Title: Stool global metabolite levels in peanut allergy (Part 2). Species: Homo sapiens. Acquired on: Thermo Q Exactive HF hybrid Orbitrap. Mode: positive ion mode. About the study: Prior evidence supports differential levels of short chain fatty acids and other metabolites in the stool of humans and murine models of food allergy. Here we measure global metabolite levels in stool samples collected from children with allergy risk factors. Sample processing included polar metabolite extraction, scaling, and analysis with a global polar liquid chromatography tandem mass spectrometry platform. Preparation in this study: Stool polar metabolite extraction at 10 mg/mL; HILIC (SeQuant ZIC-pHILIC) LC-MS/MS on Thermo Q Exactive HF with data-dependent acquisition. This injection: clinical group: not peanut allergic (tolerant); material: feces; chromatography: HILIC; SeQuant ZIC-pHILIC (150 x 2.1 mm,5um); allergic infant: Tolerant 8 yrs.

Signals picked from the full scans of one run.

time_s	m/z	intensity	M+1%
352	252.0852	1.6e5	-
352	146.9808	1.5e5	-
352	166.0503	1.3e5	-
352	121.0434	1.2e5	-
352	263.1400	1.2e5	-
352	124.0760	1.2e5	-
352	194.0837	1.2e5	-
352	318.1540	1.1e5	-
353	216.0872	6.5e5	13
353	179.0568	5.4e5	-
353	204.0807	3.4e5	-
353	229.1554	2.4e5	-
353	210.0766	2.0e5	-
353	150.0780	1.7e5	-
353	255.1348	1.5e5	-
353	264.0912	1.3e5	-
353	286.1297	1.3e5	-
354	126.0553	2.2e5	-
354	308.1323	1.7e5	-
354	191.1112	1.5e5	-
354	288.1540	1.4e5	-
356	180.0493	4.2e5	-
356	335.1728	2.0e5	-
356	211.1085	1.9e5	-
356	264.0884	1.6e5	-
356	154.0865	1.1e5	-
356	239.1750	1.1e5	-
356	237.1228	1.1e5	-
357	150.0917	5.9e5	-
357	264.1449	4.9e5	-
357	256.1187	4.6e5	-
357	208.0641	2.5e5	-
357	273.1092	1.9e5	-
357	175.0607	1.4e5	-
357	137.0714	1.4e5	-
357	117.0664	1.3e5	-
358	144.0659	3.2e5	-
358	118.0325	2.5e5	-
358	209.1288	1.5e5	-
358	201.0876	1.4e5	-
